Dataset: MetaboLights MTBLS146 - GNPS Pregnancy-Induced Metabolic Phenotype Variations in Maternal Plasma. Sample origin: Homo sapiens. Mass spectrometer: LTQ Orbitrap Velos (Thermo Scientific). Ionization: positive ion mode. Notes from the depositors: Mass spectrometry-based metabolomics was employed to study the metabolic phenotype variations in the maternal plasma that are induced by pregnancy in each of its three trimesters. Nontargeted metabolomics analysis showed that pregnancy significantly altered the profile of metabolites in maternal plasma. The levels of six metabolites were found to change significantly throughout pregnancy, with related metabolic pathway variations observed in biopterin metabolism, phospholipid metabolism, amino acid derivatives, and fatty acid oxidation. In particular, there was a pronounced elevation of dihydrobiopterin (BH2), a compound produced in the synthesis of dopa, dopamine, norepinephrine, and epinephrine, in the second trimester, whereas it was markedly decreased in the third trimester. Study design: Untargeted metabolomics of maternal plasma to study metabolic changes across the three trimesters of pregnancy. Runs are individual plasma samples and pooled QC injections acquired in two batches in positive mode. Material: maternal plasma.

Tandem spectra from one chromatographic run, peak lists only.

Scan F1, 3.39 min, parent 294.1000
132.0995 17
133.1333 7
160.0787 100
161.0551 48
247.1489 7
248.1613 8

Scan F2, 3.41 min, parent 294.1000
132.0863 17
133.0828 6
160.0557 100
161.0625 48
247.0920 9
248.1452 8

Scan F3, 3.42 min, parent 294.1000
132.0860 18
133.0870 8
160.0653 100
161.0479 58
247.1570 8
248.1259 10

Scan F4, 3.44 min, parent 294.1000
132.1069 18
133.1238 10
160.0952 100
161.0813 78
247.1558 7
248.1595 12

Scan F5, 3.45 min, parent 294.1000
132.1036 17
133.1030 8
160.0724 100
161.0783 59
247.1987 6
248.1640 9

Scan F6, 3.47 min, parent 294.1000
132.0831 19
133.0839 10
160.0816 100
161.0553 76
247.1193 5
248.1531 12

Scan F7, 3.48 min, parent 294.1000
132.0718 18
133.0876 5
160.0865 100
161.0738 57
247.1695 7
248.1637 7

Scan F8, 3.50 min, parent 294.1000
132.0890 19
133.0988 8
160.0653 100
161.0654 64
247.1697 7
248.1185 10

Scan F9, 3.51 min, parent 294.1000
132.0810 18
133.0848 8
160.0748 100
161.0594 59
247.1266 7
248.1357 10

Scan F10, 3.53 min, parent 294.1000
132.0892 18
133.0553 9
160.0672 100
161.0316 69
247.1017 6
248.1105 10

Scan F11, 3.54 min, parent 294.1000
132.1100 19
133.1031 9
160.0770 100
161.0624 68
247.1030 6
248.1169 12

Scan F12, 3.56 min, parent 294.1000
132.0923 19
133.0713 10
160.0894 100
161.0617 78
247.1254 6
248.1286 12

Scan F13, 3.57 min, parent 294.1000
132.0829 17
133.0778 8
160.0804 100
161.0811 60
247.1276 7
248.1812 8

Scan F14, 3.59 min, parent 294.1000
132.0792 17
133.0575 5
160.0606 100
161.0251 38
247.1259 8
248.0994 6

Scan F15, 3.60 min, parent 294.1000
132.1072 19
133.1008 11
160.1210 100
161.0790 79
247.1068 5
248.1181 14

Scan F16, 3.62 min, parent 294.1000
132.1118 17
133.1134 6
160.0916 100
161.0425 40
247.1466 8
248.1562 6

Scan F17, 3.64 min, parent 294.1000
132.1201 19
133.1079 10
160.1096 100
161.0617 76
247.1566 6
248.1583 12

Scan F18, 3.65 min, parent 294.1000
132.0547 18
133.0598 9
160.0506 100
161.0509 67
247.1182 6
248.1185 9

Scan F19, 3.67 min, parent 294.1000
132.1036 16
133.0931 6
160.0757 100
161.0728 45
247.1246 7
248.1634 7

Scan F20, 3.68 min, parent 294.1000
132.1188 18
133.1205 7
160.0777 100
161.0864 62
247.1785 7
248.1900 9

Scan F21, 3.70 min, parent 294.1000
132.0964 18
133.0914 11
160.1063 100
161.0625 78
247.1646 6
248.1450 12

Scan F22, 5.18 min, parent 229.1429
111.0452 7
129.1024 39
141.0491 4
142.0917 10
147.0650 48
193.1027 12
211.1158 100

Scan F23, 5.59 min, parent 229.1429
83.1037 5
101.1409 4
111.0699 8
129.1029 40
141.1088 3
142.1226 9
147.0836 45
193.1339 13
211.1386 100

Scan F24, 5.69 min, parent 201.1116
101.1147 4
111.0750 30
129.0826 92
147.0781 7
154.9900 2
165.1290 2
183.1274 100

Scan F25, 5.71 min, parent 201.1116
101.1273 4
111.1199 29
129.0660 100
147.0879 6
155.1063 3
183.1096 96

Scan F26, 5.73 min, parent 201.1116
101.0971 4
111.0763 29
129.0672 100
147.0232 6
153.0435 2
155.0676 2
165.1192 3
183.0614 98

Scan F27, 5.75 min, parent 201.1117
111.1443 30
129.1140 96
147.0792 8
153.1712 2
155.0065 2
165.2101 3
168.9829 2
183.1325 100

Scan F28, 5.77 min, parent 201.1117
111.0926 30
129.0905 100
147.1450 6
155.0183 3
165.1064 3
183.1243 98

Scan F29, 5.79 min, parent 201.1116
101.1359 4
111.0956 32
129.0874 95
147.0751 6
155.0758 3
165.1817 2
169.0736 2
183.1181 100

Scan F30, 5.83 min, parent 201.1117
101.1253 4
111.0837 30
129.0989 95
147.1082 8
155.0157 3
165.0975 3
169.0472 2
173.1868 2
183.0917 100

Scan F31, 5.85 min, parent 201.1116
101.0888 4
111.0515 31
129.0380 98
147.0386 8
154.9935 3
165.1099 3
173.0940 2
183.0573 100

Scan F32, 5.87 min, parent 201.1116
101.0934 5
111.0689 31
129.0721 97
147.0539 6
155.1307 2
165.1030 3
173.0628 2
183.1036 100

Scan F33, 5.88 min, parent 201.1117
101.1338 4
111.0839 33
129.0681 97
147.0686 8
155.0404 3
165.1753 3
183.0978 100

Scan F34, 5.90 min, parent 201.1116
101.0923 4
111.1169 29
129.0762 98
147.0672 7
153.1090 2
155.0206 3
169.0414 2
183.0918 100

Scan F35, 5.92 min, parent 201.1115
101.1407 4
111.0901 32
129.0805 100
147.0655 8
153.1208 3
154.9612 3
165.1380 3
173.1081 2
183.1026 100

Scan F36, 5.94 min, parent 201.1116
111.0695 31
129.0818 97
147.0402 7
153.1722 2
155.0171 3
165.0927 2
173.0596 2
183.1032 100

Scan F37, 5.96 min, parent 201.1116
101.1301 5
111.0650 29
129.1031 100
147.0672 7
155.0737 3
157.0594 2
183.1079 100

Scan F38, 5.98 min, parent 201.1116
101.1381 4
111.0703 29
129.0776 99
147.0763 6
155.0431 2
165.0890 2
183.1085 100

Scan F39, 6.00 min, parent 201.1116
101.1234 4
111.0769 29
129.0645 100
147.0676 6
153.0790 3
155.0298 3
165.1620 3
183.1083 100

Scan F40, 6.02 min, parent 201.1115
101.1000 3
111.0883 33
129.0826 92
147.0423 7
154.9424 3
183.1108 100

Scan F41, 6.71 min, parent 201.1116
101.1154 4
111.0949 30
129.1019 100
147.0994 6
155.0021 4
165.1116 3
169.0232 2
183.1134 96

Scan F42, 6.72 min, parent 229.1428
83.1123 5
101.1355 3
111.0819 6
129.1017 40
141.1384 5
142.1274 3
147.0911 46
193.1320 11
211.1356 100

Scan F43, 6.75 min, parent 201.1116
101.1213 4
111.0637 28
129.1009 100
147.0921 6
155.0400 3
165.1281 3
169.0497 2
173.1345 2
183.1262 99

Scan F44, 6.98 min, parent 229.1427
111.1222 7
129.1039 39
147.1084 50
193.1685 13
211.1576 100

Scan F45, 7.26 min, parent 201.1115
101.0981 5
111.1090 30
129.0848 100
147.0989 6
155.0999 3
169.0866 3
173.1539 3
183.0856 100

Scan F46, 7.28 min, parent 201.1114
101.0964 5
111.0660 30
129.0545 97
147.0285 8
153.1585 2
155.0755 3
165.1148 3
168.9967 3
173.1204 2
183.0533 100

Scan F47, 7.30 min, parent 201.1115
111.1227 30
129.1037 95
147.1234 9
153.2018 3
155.0662 5
157.1116 2
165.1958 2
169.1559 4
183.1188 100

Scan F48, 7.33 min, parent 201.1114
111.0625 31
129.0731 100
147.0636 8
155.0269 4
165.0899 3
169.0321 3
183.0836 100

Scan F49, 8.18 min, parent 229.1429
111.0826 6
129.1015 35
141.0801 4
145.0281 2
147.0658 41
183.0546 3
185.2170 2
193.1230 11
197.0802 2
199.1265 4
211.1323 100

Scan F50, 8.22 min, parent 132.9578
73.0144 2
86.1130 19
87.0882 22
88.0859 10
88.9450 100
90.0548 6
97.0785 4
101.0174 60
105.0791 17
115.1137 7
119.0988 2

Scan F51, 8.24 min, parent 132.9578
73.0426 2
86.1234 21
87.0656 22
88.1187 8
88.9629 100
90.0090 6
91.0128 3
97.1200 4
101.0328 52
105.0472 13
115.0730 7
116.1441 2

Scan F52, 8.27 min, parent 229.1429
83.1065 5
111.1044 7
129.1042 39
141.1037 4
145.1081 3
147.0985 40
157.1997 2
185.0856 5
193.1108 11
197.0432 3
199.0289 8
211.1532 100

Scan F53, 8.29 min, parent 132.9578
86.1059 21
87.0786 21
88.0386 8
88.9793 100
91.1274 5
101.0531 54
115.0669 8

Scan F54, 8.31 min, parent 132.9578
86.0863 26
87.0679 23
88.0920 10
88.9635 100
90.1006 6
97.1042 5
101.0011 51
105.0758 16
115.0128 9

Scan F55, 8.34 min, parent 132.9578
87.0925 24
88.0984 9
88.9959 100
90.0524 7
91.0859 3
101.0457 52
105.1325 16
115.1135 10

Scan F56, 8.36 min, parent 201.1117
101.1242 4
111.1160 30
129.0818 97
147.1387 7
155.0810 23
157.1848 4
165.1241 3
169.0811 4
171.0418 8
173.1414 4
183.1099 100

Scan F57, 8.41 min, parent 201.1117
101.0984 4
111.1033 26
129.1025 93
147.0863 7
153.1833 2
155.0477 24
157.0427 3
165.1515 2
169.0504 6
171.0096 8
172.0686 2
173.0841 4
183.0996 100

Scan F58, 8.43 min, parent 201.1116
101.1206 4
111.0931 30
129.0638 100
147.0990 8
153.1397 2
155.0824 25
157.0524 3
165.0832 3
169.0452 7
171.0242 9
173.1268 4
183.1147 98

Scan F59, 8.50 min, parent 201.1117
101.1203 4
111.1223 25
129.1201 96
147.0700 6
155.0905 22
157.0270 3
169.0240 5
171.0139 8
172.0608 2
173.1870 4
183.1284 100

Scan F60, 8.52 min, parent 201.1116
101.0610 5
111.0749 26
129.0790 99
147.0334 8
153.1808 2
155.0197 24
157.1351 4
168.9990 8
171.0037 10
172.0102 2
173.0831 4
183.0645 100

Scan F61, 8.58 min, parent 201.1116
101.1177 4
111.1004 26
129.0742 95
147.1512 6
155.0104 21
157.0019 3
169.0294 7
171.0260 7
173.0860 4
183.0907 100

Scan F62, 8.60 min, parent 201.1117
111.0972 27
129.0720 86
147.0663 7
155.0652 19
157.1303 3
165.1664 2
169.0914 6
170.9880 6
173.0852 3
183.1177 100

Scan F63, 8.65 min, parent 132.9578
86.0976 17
87.0641 22
88.0461 9
88.9621 100
89.9887 4
91.0521 3
97.0142 3
101.0348 68
105.1004 16
115.0578 9
116.1259 3

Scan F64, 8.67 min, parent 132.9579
86.1046 24
87.0777 20
88.0592 11
88.9932 100
90.0525 6
91.1170 3
97.0491 4
101.0196 63
105.0939 14
115.0588 6
119.0624 2

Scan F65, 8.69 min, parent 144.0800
85.0601 3
88.0727 14
99.0977 22
100.0948 3
101.0790 8
102.0885 10
111.1112 4
112.0765 100
115.1035 11
117.0859 23
126.1543 34
127.1120 74

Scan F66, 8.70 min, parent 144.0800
69.0688 3
70.1000 2
71.0495 5
74.1008 5
85.0818 6
98.0761 43
99.0343 35
101.0067 15
109.0324 2
111.0922 6
113.0812 2
117.1043 36
126.1121 51
126.9928 100

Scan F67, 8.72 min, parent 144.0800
99.1242 27
100.1384 3
100.9858 11
102.1417 16
111.0149 6
113.1009 5
115.0899 8
117.0676 48
126.1636 40
127.1383 100
131.0848 4

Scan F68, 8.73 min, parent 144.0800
68.0901 2
87.9881 10
98.1213 19
100.0415 6
101.1081 10
102.0926 8
109.0352 3
111.1370 6
114.0362 2
126.1324 23
127.0676 100

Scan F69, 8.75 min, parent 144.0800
85.0172 2
101.0534 9
118.1175 4
127.0719 100

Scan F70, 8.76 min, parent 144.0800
72.1065 5
84.0808 24
85.0766 10
99.0981 41
100.0628 7
101.0840 11
112.1149 58
112.9198 5
115.1279 14
117.1152 89
118.1272 4
126.0942 45
127.0037 100
128.0619 10

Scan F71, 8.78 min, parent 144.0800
71.0457 2
84.0956 11
87.8883 3
101.0251 3
112.1396 14
116.0863 5
117.1082 22
122.1646 2
126.8993 100
127.8775 5
129.1173 2

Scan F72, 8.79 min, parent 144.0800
84.0875 12
101.0181 4
111.1082 2
112.1111 36
117.1525 9
126.1668 13
127.0511 100

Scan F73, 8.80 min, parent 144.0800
85.0316 3
101.1013 6
126.1533 10
127.0564 100

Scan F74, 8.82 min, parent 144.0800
84.0816 7
98.1219 16
100.0413 3
101.0506 4
109.0896 2
111.0327 5
112.1094 27
113.0824 3
116.1409 2
127.0470 100

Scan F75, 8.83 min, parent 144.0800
83.9992 4
85.1164 4
98.0817 22
99.0242 23
101.1137 3
111.0785 2
112.0415 22
116.1530 5
117.1394 7
127.0731 100

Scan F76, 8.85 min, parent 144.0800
84.0576 11
84.9935 3
98.0395 24
99.0392 29
100.9387 4
102.1376 4
109.1142 3
115.1094 5
117.0977 14
127.0220 100

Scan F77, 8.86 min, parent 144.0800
99.0821 40
101.0669 4
102.0289 3
112.1267 16
116.1325 6
117.0891 10
127.0507 100

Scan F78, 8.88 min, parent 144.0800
88.1185 3
99.0596 42
100.0041 5
101.0473 7
109.0734 3
112.0736 46
117.0724 15
126.1360 15
127.0512 100

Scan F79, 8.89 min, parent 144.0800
84.0824 9
99.0426 17
101.0867 5
102.0961 3
112.0904 39
116.1475 9
126.1071 19
127.0687 100
128.0130 3

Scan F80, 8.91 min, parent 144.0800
84.0652 15
85.1156 2
88.0878 4
99.1009 38
101.0780 12
102.1196 7
111.1330 5
116.1093 7
117.1534 17
126.0960 19
127.0361 100

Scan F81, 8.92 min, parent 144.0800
99.0880 36
100.0991 2
101.0746 7
102.1136 3
112.1326 40
115.0758 5
116.0495 5
117.1143 7
126.0794 10
127.0555 100
128.0968 3

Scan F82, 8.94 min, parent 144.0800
84.1033 15
85.0813 4
99.0034 31
100.0643 3
101.0741 7
102.1058 8
109.0366 3
112.0588 26
113.1253 2
115.0607 3
116.0899 7
117.1439 5
126.1339 16
127.0445 100

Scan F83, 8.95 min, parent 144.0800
84.0723 13
85.0742 5
88.1217 4
101.1149 7
112.0813 38
113.1008 2
116.1454 11
117.0923 4
126.1053 10
127.0422 100
128.0257 3

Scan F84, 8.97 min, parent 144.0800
88.1007 4
98.1214 26
99.0692 36
100.0832 2
101.0990 5
109.0208 3
111.1076 4
112.0985 38
115.0093 2
116.1383 8
117.1460 6
126.1549 12
127.0611 100

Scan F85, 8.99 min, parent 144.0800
98.1176 28
99.1030 25
100.0929 2
101.0644 7
102.0620 4
103.0934 2
109.1265 2
111.1130 3
112.0868 40
115.1224 3
116.0668 11
126.0729 15
127.0256 100

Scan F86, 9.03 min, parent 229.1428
111.1096 8
129.1028 34
141.1148 5
147.0944 43
183.1095 5
185.0859 3
193.2371 12
197.0489 9
201.0395 3
211.1403 100

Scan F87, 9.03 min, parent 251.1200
191.1261 5
205.0014 8
207.1115 5
209.0991 5
219.0367 25
221.1704 3
223.0221 100
233.1769 16
237.1118 3

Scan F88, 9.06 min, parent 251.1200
190.9641 5
204.9496 7
207.1110 4
209.0120 3
219.0152 21
222.9789 100
233.1124 14
236.9553 2

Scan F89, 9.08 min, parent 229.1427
101.1233 3
129.1023 40
141.0609 3
147.0727 48
183.1693 4
185.1115 3
193.0485 9
197.0188 12
211.1310 100

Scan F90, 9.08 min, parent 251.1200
191.0554 5
205.0760 7
206.9684 7
209.0230 4
219.0528 21
222.9799 100
233.1180 14
237.0524 3

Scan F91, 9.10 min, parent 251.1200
191.0136 4
205.0798 8
207.1018 5
209.0909 2
219.0155 20
223.0424 100
233.1674 13
